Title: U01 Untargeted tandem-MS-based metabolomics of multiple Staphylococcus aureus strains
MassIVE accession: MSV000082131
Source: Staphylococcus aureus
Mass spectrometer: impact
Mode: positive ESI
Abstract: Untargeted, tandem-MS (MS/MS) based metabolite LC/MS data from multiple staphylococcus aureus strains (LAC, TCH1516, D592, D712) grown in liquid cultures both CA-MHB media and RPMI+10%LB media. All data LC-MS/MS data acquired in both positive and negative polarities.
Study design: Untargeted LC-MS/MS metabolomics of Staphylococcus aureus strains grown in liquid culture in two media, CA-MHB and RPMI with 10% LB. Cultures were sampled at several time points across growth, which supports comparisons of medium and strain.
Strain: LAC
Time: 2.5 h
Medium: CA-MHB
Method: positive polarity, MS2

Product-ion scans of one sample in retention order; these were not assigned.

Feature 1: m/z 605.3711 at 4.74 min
> 110.0698;20
> 116.0699;21
> 167.0821;22
> 169.1329;42
> 183.1495;29
> 185.1655;25
> 211.1437;28
> 217.1340;100
> 218.1368;18
> 226.1190;20
> 229.1559;26
> 245.1275;54
> 263.1394;22
> 340.1316;24
> 360.1895;18
> 363.1768;17
> 407.2047;21
> 476.2595;30

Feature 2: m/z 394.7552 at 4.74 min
> 110.0707;38
> 136.0746;41
> 166.0617;43
> 209.1405;21
> 217.1357;40
> 220.1098;33
> 223.1550;23
> 229.1538;45
> 233.1390;24
> 237.1350;100
> 238.1378;15
> 245.1294;12
> 251.1469;18
> 261.1339;22
> 279.1433;16
> 350.2184;42
> 351.2215;15
> 376.1949;20

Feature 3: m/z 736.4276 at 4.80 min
> 200.1390;10
> 211.1431;5
> 212.1019;8
> 213.1231;100
> 214.1256;15
> 215.1350;4
> 217.1323;12
> 228.1327;5
> 229.1556;10
> 230.1131;4
> 244.1265;4
> 245.1271;10
> 263.1384;5
> 308.1917;4
> 360.1919;7
> 409.2444;5
> 620.3389;5
> 638.3531;7

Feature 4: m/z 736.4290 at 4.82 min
> 116.0709;7
> 183.1495;5
> 197.1281;4
> 200.1401;6
> 211.1430;5
> 213.1235;100
> 214.1280;10
> 215.1421;4
> 217.1329;9
> 228.1343;4
> 229.1552;8
> 230.1136;7
> 244.1299;6
> 245.1279;10
> 312.1935;4
> 360.1913;8
> 409.2470;5
> 638.3543;8

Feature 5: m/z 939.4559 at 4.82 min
> 186.1242;100
> 214.1190;55
> 217.0827;41
> 229.1539;29
> 230.1140;36
> 233.1511;51
> 284.1243;52
> 344.1815;45
> 346.1235;35
> 397.2077;58
> 428.2141;42
> 496.2773;47
> 527.2797;63
> 588.2972;27
> 610.3186;34
> 625.3153;40
> 814.3840;26
> 838.4293;29

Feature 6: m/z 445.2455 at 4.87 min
> 127.0859;15
> 136.0754;86
> 137.0784;10
> 155.0806;33
> 183.1482;9
> 217.1339;63
> 218.1368;9
> 229.1539;100
> 230.1576;10
> 235.1445;41
> 245.1281;38
> 261.1237;8
> 263.1390;14
> 286.1758;29
> 302.1478;10
> 337.2191;7
> 383.2306;34
> 399.2015;25

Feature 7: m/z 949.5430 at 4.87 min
> 116.0699;4
> 197.1294;4
> 213.1234;100
> 214.1272;12
> 226.1191;4
> 244.1288;4
> 312.1917;4
> 340.1646;7
> 425.2558;4
> 440.2517;5
> 453.2467;8
> 527.2856;4
> 635.3531;5
> 636.3418;4
> 638.3483;8
> 653.3613;14
> 654.3660;4
> 933.5349;4

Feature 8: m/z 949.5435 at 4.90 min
> 197.1291;3
> 213.1232;100
> 214.1266;11
> 215.1385;4
> 226.1156;5
> 229.1551;5
> 230.1158;3
> 296.1950;4
> 312.1892;5
> 340.1617;5
> 383.2296;4
> 453.2430;10
> 527.2792;6
> 635.3508;5
> 638.3519;6
> 653.3620;14
> 654.3617;5
> 674.3537;4

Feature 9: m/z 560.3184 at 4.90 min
> 110.0704;48
> 171.1488;55
> 175.1060;52
> 183.1496;67
> 185.0893;43
> 195.1114;45
> 199.1074;60
> 217.1328;62
> 226.1181;50
> 227.1035;82
> 229.1528;67
> 230.1140;40
> 245.1292;66
> 342.1795;55
> 344.1820;68
> 427.2718;49
> 455.2646;100
> 472.2904;45

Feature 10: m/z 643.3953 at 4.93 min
> 147.0763;15
> 155.0813;11
> 169.1345;13
> 183.1488;18
> 197.1281;9
> 211.1432;18
> 217.1328;30
> 226.1196;32
> 227.1030;10
> 229.1537;70
> 244.1283;100
> 245.1314;15
> 268.1625;9
> 310.2131;9
> 325.1843;30
> 387.2410;9
> 438.2699;11
> 634.3902;12

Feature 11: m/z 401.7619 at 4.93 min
> 110.0698;38
> 138.0648;7
> 166.0613;25
> 178.1326;16
> 183.1491;19
> 211.1448;17
> 223.1539;46
> 224.1580;6
> 229.1546;32
> 233.1371;10
> 234.1246;24
> 251.1497;100
> 252.1510;8
> 261.1349;12
> 279.1442;12
> 364.2351;34
> 365.2384;8
> 376.1998;17

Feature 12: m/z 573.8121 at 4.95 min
> 120.0797;24
> 171.1491;97
> 199.1077;57
> 199.1440;40
> 217.1332;48
> 227.1023;74
> 229.1181;32
> 245.1289;54
> 342.1814;68
> 344.1819;74
> 426.2168;34
> 427.2707;35
> 455.2651;78
> 456.2682;25
> 472.2934;42
> 474.7430;100
> 475.2446;47
> 486.2717;22

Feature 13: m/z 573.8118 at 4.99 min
> 120.0796;27
> 171.1488;100
> 199.1076;61
> 199.1443;33
> 217.1327;43
> 227.1026;72
> 229.1196;36
> 245.1273;44
> 342.1807;62
> 344.1810;76
> 426.2155;41
> 427.2694;30
> 455.2658;73
> 456.2690;25
> 472.2908;40
> 474.7416;86
> 475.2430;49
> 555.3288;21

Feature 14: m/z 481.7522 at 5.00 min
> 120.0795;100
> 141.1026;5
> 143.1171;10
> 183.1483;7
> 199.1077;22
> 213.1234;5
> 217.1336;44
> 223.1086;13
> 227.1025;59
> 228.1060;8
> 244.1296;6
> 245.1297;29
> 246.1310;6
> 268.1661;7
> 298.1768;10
> 326.1716;27
> 327.1699;5
> 471.2233;13

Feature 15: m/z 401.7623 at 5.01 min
> 86.0945;8
> 110.0702;30
> 166.0596;32
> 178.1330;18
> 183.1519;14
> 211.1448;16
> 221.1045;9
> 223.1546;27
> 229.1530;44
> 233.1374;9
> 234.1256;29
> 249.0987;17
> 251.1500;100
> 252.1509;13
> 261.1350;15
> 279.1410;10
> 364.2341;32
> 376.1964;19

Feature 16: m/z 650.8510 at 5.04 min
> 136.0740;13
> 155.0801;18
> 173.1278;26
> 183.1484;37
> 201.1232;40
> 211.1441;17
> 213.0863;21
> 217.1331;21
> 229.1546;19
> 230.1137;100
> 231.1160;14
> 244.1304;12
> 245.1276;15
> 300.1898;32
> 337.2238;37
> 365.2180;31
> 594.3261;12
> 609.3331;13

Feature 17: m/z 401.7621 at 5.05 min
> 110.0716;45
> 166.0607;41
> 178.1325;23
> 183.1494;32
> 211.1408;19
> 221.1038;30
> 223.1536;40
> 229.1539;53
> 233.1388;14
> 234.1238;60
> 249.0976;31
> 251.1499;100
> 261.1354;26
> 279.1489;14
> 362.1797;16
> 364.2340;43
> 365.2383;11
> 376.1970;25

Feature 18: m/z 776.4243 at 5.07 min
> 197.1283;11
> 215.1396;11
> 217.1348;7
> 229.1554;7
> 230.1139;23
> 245.1137;100
> 246.1149;9
> 296.1980;14
> 331.1619;13
> 342.1810;9
> 455.2654;9
> 486.2699;7
> 583.3225;34
> 584.3245;12
> 626.3485;8
> 707.4070;11
> 725.4188;21
> 726.4228;9

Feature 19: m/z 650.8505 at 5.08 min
> 120.0795;25
> 155.0825;22
> 173.1258;48
> 183.1487;72
> 201.1216;29
> 211.1446;20
> 212.1045;40
> 215.1385;26
> 217.1310;36
> 229.1527;47
> 230.1139;100
> 244.1298;35
> 245.1284;30
> 263.1389;22
> 284.1224;23
> 300.1911;22
> 337.2253;44
> 365.2174;29

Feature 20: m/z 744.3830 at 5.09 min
> 171.1146;38
> 183.1482;75
> 199.1097;34
> 211.1452;68
> 212.1035;44
> 215.1380;63
> 217.1346;79
> 226.1534;35
> 227.1064;38
> 229.1556;100
> 230.1138;49
> 233.0950;36
> 244.1280;51
> 245.1228;44
> 342.2402;33
> 344.1784;99
> 365.2181;35
> 640.3786;39

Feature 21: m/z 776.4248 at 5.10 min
> 197.1279;13
> 230.1133;21
> 245.1133;100
> 246.1165;13
> 296.1963;14
> 331.1618;12
> 342.1821;10
> 355.1620;7
> 395.2650;8
> 455.2649;11
> 472.2904;7
> 583.3237;36
> 584.3273;12
> 626.3508;10
> 707.4081;13
> 708.4022;6
> 725.4196;20
> 726.4236;8

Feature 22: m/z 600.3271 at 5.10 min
> 136.0748;43
> 143.1170;49
> 155.0814;51
> 171.1127;75
> 183.1492;75
> 199.1084;46
> 212.1032;49
> 217.1338;52
> 227.1023;49
> 235.1445;51
> 245.1273;81
> 329.1825;80
> 337.2237;100
> 342.1829;47
> 344.1830;60
> 365.2184;53
> 455.2619;43
> 583.3234;79

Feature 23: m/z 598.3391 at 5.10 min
> 136.0742;50
> 143.1180;56
> 155.0826;41
> 171.1143;73
> 183.1501;42
> 199.1083;58
> 212.1038;45
> 217.1339;75
> 227.1018;77
> 229.1189;39
> 245.1284;98
> 329.1838;86
> 337.2223;83
> 342.1815;51
> 344.1824;92
> 365.2184;58
> 455.2659;59
> 583.3220;100

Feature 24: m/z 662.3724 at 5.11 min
> 197.1283;6
> 199.1088;7
> 217.1333;4
> 245.1133;100
> 246.1169;10
> 296.1975;7
> 298.1761;15
> 342.1812;9
> 355.1620;5
> 369.2490;4
> 397.2434;19
> 455.2630;10
> 456.2700;5
> 496.3112;21
> 497.3164;4
> 583.3228;22
> 584.3283;7
> 593.3667;4

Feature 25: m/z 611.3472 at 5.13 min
> 120.0804;8
> 169.1335;15
> 195.1127;7
> 197.1282;30
> 201.1230;5
> 209.0914;8
> 217.1338;9
> 245.1135;100
> 246.1173;11
> 296.1971;28
> 342.1816;20
> 355.1605;8
> 395.2663;15
> 427.2691;10
> 455.2644;14
> 492.3173;8
> 583.3234;19
> 584.3276;7

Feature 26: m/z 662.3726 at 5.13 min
> 197.1289;8
> 199.1077;7
> 229.1544;6
> 245.1136;100
> 246.1170;10
> 296.1974;6
> 298.1761;15
> 342.1807;11
> 355.1633;5
> 369.2494;5
> 397.2446;19
> 427.2719;4
> 455.2644;12
> 456.2692;4
> 496.3122;20
> 497.3151;6
> 583.3231;20
> 584.3278;5

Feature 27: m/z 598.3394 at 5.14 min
> 120.0801;32
> 136.0750;48
> 169.1333;37
> 183.1494;68
> 199.1075;43
> 212.1020;79
> 217.1340;74
> 227.1029;57
> 229.1557;58
> 245.1214;73
> 329.1790;49
> 337.2206;100
> 342.1800;64
> 344.1839;55
> 365.2176;43
> 455.2650;33
> 583.3211;40
> 584.3315;31

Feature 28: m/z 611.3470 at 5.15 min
> 120.0802;9
> 169.1333;18
> 197.1281;33
> 201.1225;10
> 217.1347;12
> 245.1132;100
> 246.1169;13
> 296.1966;31
> 342.1808;21
> 355.1617;8
> 395.2648;10
> 427.2708;10
> 455.2644;15
> 472.2921;7
> 492.3185;7
> 555.3301;6
> 583.3246;26
> 584.3246;8

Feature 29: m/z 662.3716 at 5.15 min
> 169.1348;14
> 197.1284;14
> 199.1076;8
> 217.1330;9
> 229.1540;29
> 244.1272;9
> 245.1132;100
> 246.1158;13
> 296.1952;7
> 298.1765;17
> 342.1818;11
> 369.2509;7
> 397.2444;17
> 455.2657;17
> 496.3132;21
> 497.3184;7
> 555.8400;7
> 583.3196;21

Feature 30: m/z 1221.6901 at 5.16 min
> 197.1268;10
> 229.1559;7
> 296.1966;15
> 395.2620;9
> 428.2207;5
> 455.2677;11
> 583.3257;22
> 584.3269;7
> 781.4628;8
> 827.4319;68
> 828.4349;30
> 829.4339;9
> 849.5222;9
> 926.4981;12
> 977.5799;24
> 978.5830;13
> 1025.5836;7
> 1221.6908;100

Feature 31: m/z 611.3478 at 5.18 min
> 110.0709;9
> 120.0783;13
> 136.0742;10
> 169.1360;14
> 197.1287;23
> 201.1239;10
> 211.1441;17
> 227.1085;9
> 229.1550;13
> 230.1120;12
> 245.1144;100
> 246.1149;10
> 251.1502;10
> 296.1978;19
> 342.1809;15
> 395.2637;11
> 455.2659;18
> 583.3239;22

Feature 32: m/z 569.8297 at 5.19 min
> 136.0766;51
> 171.1481;40
> 183.1482;38
> 185.1627;45
> 199.1061;45
> 211.1461;63
> 213.1580;27
> 217.1341;38
> 227.1042;47
> 229.1559;100
> 244.1282;91
> 245.1248;99
> 310.2112;58
> 342.1824;58
> 344.1811;35
> 358.2091;29
> 455.2628;56
> 472.2920;32

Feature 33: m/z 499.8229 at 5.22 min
> 110.0707;11
> 120.0804;12
> 136.0732;10
> 155.0812;10
> 183.1472;16
> 185.1644;12
> 211.1451;21
> 217.1337;12
> 223.1568;19
> 229.1538;100
> 230.1579;9
> 233.1287;10
> 245.1288;12
> 251.1509;27
> 261.1202;10
> 348.2039;11
> 383.2317;13
> 461.2863;15

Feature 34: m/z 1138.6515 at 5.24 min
> 342.1830;12
> 358.1932;9
> 455.2688;12
> 486.2653;8
> 583.3224;45
> 584.3217;10
> 766.4856;7
> 781.4616;35
> 782.4626;11
> 827.4321;51
> 828.4337;12
> 829.4385;8
> 894.5499;20
> 895.5341;9
> 940.5107;63
> 941.5170;35
> 942.5229;15
> 1138.6504;100

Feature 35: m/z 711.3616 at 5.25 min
> 181.0959;23
> 183.1470;27
> 211.1446;33
> 212.1392;19
> 215.1381;23
> 217.1337;29
> 226.1197;42
> 229.1548;72
> 230.1160;56
> 244.1300;48
> 323.1712;26
> 331.1587;29
> 344.1818;26
> 428.2142;100
> 429.2162;32
> 599.3174;20
> 673.3336;19
> 698.3918;23

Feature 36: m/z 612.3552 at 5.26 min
> 120.0803;20
> 171.1491;78
> 199.1077;53
> 199.1443;100
> 217.1331;26
> 227.1030;63
> 229.1177;28
> 245.1261;32
> 342.1826;46
> 344.1824;86
> 345.1854;18
> 358.2134;17
> 427.2701;22
> 455.2650;49
> 472.2906;25
> 555.3295;20
> 583.3239;82
> 584.3264;29

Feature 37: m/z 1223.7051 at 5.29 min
> 342.1811;12
> 344.1831;9
> 455.2652;18
> 472.2379;9
> 472.2903;6
> 583.3246;45
> 584.3294;14
> 639.3817;6
> 682.3916;10
> 752.4738;15
> 753.4785;7
> 880.5316;50
> 881.5330;28
> 926.5008;79
> 927.5059;43
> 928.5035;11
> 1025.5634;8
> 1223.7100;100

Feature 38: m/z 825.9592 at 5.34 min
> 197.1284;17
> 199.1071;22
> 227.1027;38
> 229.1175;14
> 230.1140;32
> 296.1972;27
> 331.1611;19
> 342.1819;13
> 344.1815;100
> 345.1839;16
> 395.2644;14
> 455.2628;16
> 583.3239;48
> 584.3252;16
> 626.3517;15
> 707.4076;23
> 725.4169;41
> 726.4196;16

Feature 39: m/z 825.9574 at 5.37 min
> 197.1293;17
> 199.1084;22
> 227.1021;42
> 229.1182;16
> 230.1141;29
> 296.1964;26
> 331.1616;19
> 342.1808;13
> 344.1814;100
> 345.1857;20
> 395.2650;13
> 455.2645;18
> 583.3233;54
> 584.3259;19
> 626.3513;16
> 707.4077;21
> 725.4175;45
> 726.4214;16

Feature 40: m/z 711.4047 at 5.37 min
> 197.1277;9
> 199.1076;32
> 227.1025;51
> 229.1186;20
> 247.1282;8
> 296.1967;9
> 298.1758;22
> 326.1713;9
> 342.1804;10
> 344.1804;100
> 345.1819;17
> 397.2449;30
> 455.2647;19
> 496.3124;26
> 497.3151;12
> 555.3309;8
> 583.3218;35
> 584.3254;13

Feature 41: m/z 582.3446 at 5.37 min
> 147.0753;16
> 155.0810;14
> 183.1487;21
> 197.1295;5
> 211.1447;22
> 217.1329;9
> 227.1029;6
> 229.1536;17
> 244.1289;100
> 245.1305;16
> 251.1489;5
> 263.1363;9
> 274.1581;5
> 284.1385;8
> 302.1528;6
> 310.2124;15
> 360.1931;10
> 399.1983;7

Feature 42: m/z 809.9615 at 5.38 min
> 195.1120;2
> 197.1279;3
> 200.1402;6
> 215.1392;3
> 228.1360;3
> 229.1537;7
> 263.1385;36
> 264.1421;6
> 308.1946;2
> 360.1910;100
> 361.1949;23
> 362.1967;3
> 383.2281;5
> 409.2451;3
> 459.2618;3
> 620.3395;3
> 638.3517;9
> 639.3521;3

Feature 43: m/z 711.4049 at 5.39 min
> 197.1289;9
> 199.1078;40
> 227.1027;55
> 229.1182;23
> 247.1284;10
> 296.1966;9
> 298.1770;24
> 342.1821;17
> 344.1812;100
> 345.1844;20
> 397.2448;39
> 398.2484;9
> 455.2650;18
> 472.2915;8
> 496.3128;34
> 497.3160;10
> 583.3233;36
> 584.3262;13

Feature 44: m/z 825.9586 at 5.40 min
> 197.1285;20
> 199.1086;15
> 227.1029;42
> 229.1175;12
> 230.1140;27
> 296.1962;23
> 331.1628;19
> 344.1811;100
> 345.1822;18
> 395.2650;17
> 455.2648;17
> 583.3218;57
> 584.3231;15
> 626.3497;15
> 707.4080;17
> 708.4064;12
> 725.4189;38
> 726.4191;15

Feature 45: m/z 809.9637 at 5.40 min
> 195.1110;4
> 197.1282;3
> 200.1398;7
> 215.1388;2
> 228.1350;3
> 229.1541;3
> 263.1390;39
> 264.1432;6
> 296.1953;2
> 308.1977;4
> 360.1914;100
> 361.1949;21
> 362.1944;3
> 409.2414;3
> 459.2606;3
> 537.3006;3
> 620.3424;4
> 638.3480;7

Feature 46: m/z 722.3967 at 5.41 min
> 169.1315;17
> 171.1136;18
> 197.1282;25
> 199.1080;55
> 227.1034;61
> 229.1177;23
> 296.1966;21
> 298.1762;51
> 342.1815;16
> 344.1821;100
> 345.1831;22
> 397.2439;60
> 398.2460;14
> 455.2637;17
> 496.3106;39
> 497.3189;16
> 583.3246;42
> 584.3295;15

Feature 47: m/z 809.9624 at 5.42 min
> 195.1122;4
> 200.1387;6
> 228.1359;2
> 229.1539;3
> 244.1279;3
> 263.1392;39
> 264.1412;6
> 308.2006;2
> 360.1914;100
> 361.1954;20
> 362.1979;3
> 409.2476;3
> 459.2603;3
> 537.3040;4
> 620.3406;3
> 638.3528;8
> 639.3511;3

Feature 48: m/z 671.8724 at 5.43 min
> 169.1333;68
> 197.1287;100
> 198.1316;11
> 199.1086;42
> 227.1035;54
> 228.1060;12
> 229.1181;33
> 229.1547;12
> 245.1274;16
> 296.1970;98
> 297.1997;13
> 342.1821;22
> 344.1829;94
> 345.1814;15
> 395.2649;23
> 455.2629;17
> 583.3245;27
> 584.3273;14

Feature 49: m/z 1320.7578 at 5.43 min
> 197.1292;5
> 296.1971;7
> 395.2676;6
> 455.2633;6
> 472.2415;4
> 492.3201;5
> 583.3243;16
> 584.3270;5
> 682.3934;4
> 849.5257;9
> 850.5351;4
> 926.4972;48
> 927.5020;23
> 928.5103;8
> 977.5784;17
> 978.5930;9
> 1025.5638;4
> 1320.7604;100

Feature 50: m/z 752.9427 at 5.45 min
> 126.0528;7
> 183.1481;5
> 195.1139;8
> 211.1453;13
> 215.1404;6
> 217.1328;8
> 226.1214;5
> 229.1545;14
> 263.1404;52
> 264.1383;5
> 308.2021;8
> 344.1864;7
> 360.1937;100
> 361.1943;32
> 537.3045;7
> 583.3295;6
> 638.3540;8
> 751.4330;6

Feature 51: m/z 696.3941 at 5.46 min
> 138.1277;46
> 173.1279;23
> 183.1497;26
> 200.1395;26
> 215.1391;100
> 226.1190;23
> 229.1547;74
> 230.1122;35
> 245.1149;56
> 263.1391;32
> 285.1956;78
> 286.1769;21
> 313.1907;35
> 340.1633;23
> 360.1895;27
> 383.2256;46
> 384.2364;28
> 583.3227;46

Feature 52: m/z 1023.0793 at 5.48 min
> 197.1292;3
> 229.1547;3
> 230.1172;2
> 263.1401;15
> 264.1414;2
> 296.1982;3
> 340.1603;4
> 360.1920;100
> 361.1949;20
> 362.1997;3
> 453.2465;5
> 454.2498;2
> 459.2592;6
> 635.3517;3
> 638.3548;3
> 653.3597;8
> 654.3657;3
> 933.5453;3

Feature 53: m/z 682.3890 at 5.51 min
> 169.1344;10
> 173.1290;11
> 197.1283;9
> 211.1459;11
> 226.1174;15
> 229.1551;11
> 263.1378;69
> 264.1425;9
> 340.1610;27
> 344.1792;8
> 360.1923;100
> 361.1952;18
> 391.2281;8
> 395.2603;11
> 425.2480;11
> 453.2462;26
> 454.2450;10
> 653.3632;9

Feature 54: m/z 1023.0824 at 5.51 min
> 197.1287;3
> 226.1171;3
> 263.1400;21
> 264.1427;4
> 340.1612;4
> 360.1915;100
> 361.1945;23
> 362.1965;4
> 453.2430;7
> 459.2633;5
> 540.2785;3
> 635.3513;6
> 636.3495;4
> 638.3519;4
> 653.3613;13
> 654.3625;7
> 655.3591;2
> 933.5400;4

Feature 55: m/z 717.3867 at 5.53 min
> 169.1315;33
> 197.1273;14
> 217.1330;15
> 229.1541;11
> 245.1138;100
> 246.1146;14
> 310.1401;26
> 342.1817;18
> 381.2138;29
> 409.2075;55
> 410.2122;11
> 455.2621;22
> 480.2838;12
> 508.2771;38
> 555.3265;12
> 583.3248;45
> 584.3258;18
> 682.3973;11

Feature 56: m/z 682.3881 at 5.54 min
> 169.1317;16
> 173.1289;19
> 183.1486;17
> 197.1275;18
> 201.1236;11
> 226.1188;19
> 229.1553;23
> 230.1141;14
> 263.1397;69
> 264.1440;13
> 296.2002;13
> 340.1615;32
> 344.1801;9
> 360.1917;100
> 361.1947;24
> 453.2471;23
> 638.3509;13
> 654.3730;10

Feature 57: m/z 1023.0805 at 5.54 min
> 203.1015;3
> 226.1202;2
> 229.1539;3
> 263.1390;19
> 264.1458;3
> 340.1626;3
> 360.1912;100
> 361.1945;17
> 362.2019;2
> 453.2476;3
> 459.2592;4
> 583.3289;2
> 635.3466;2
> 636.3506;2
> 638.3454;3
> 653.3612;11
> 654.3677;4
> 933.5417;4

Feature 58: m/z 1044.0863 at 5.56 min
> 245.1129;100
> 246.1175;11
> 342.1821;6
> 355.1636;5
> 373.1685;6
> 455.2675;8
> 472.2911;4
> 555.3278;4
> 583.3240;36
> 584.3248;10
> 638.3527;6
> 639.3528;4
> 827.4301;42
> 828.4324;25
> 829.4335;5
> 865.4777;6
> 1032.6107;7
> 1033.6152;4

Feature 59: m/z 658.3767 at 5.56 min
> 120.0801;16
> 169.1345;14
> 183.1487;11
> 195.1114;20
> 197.1293;14
> 211.1452;20
> 217.1319;14
> 227.1046;16
> 245.1142;100
> 246.1200;13
> 342.1801;42
> 344.1843;15
> 358.2155;11
> 427.2713;15
> 455.2631;27
> 472.2949;11
> 583.3245;35
> 584.3255;17

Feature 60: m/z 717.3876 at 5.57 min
> 169.1329;36
> 183.1503;18
> 197.1297;28
> 217.1344;19
> 227.1018;16
> 229.1552;46
> 245.1149;100
> 246.1166;26
> 263.1400;18
> 326.2095;22
> 342.1839;25
> 344.1832;18
> 381.2109;14
> 409.2073;51
> 410.2135;18
> 455.2651;27
> 508.2706;28
> 583.3232;49
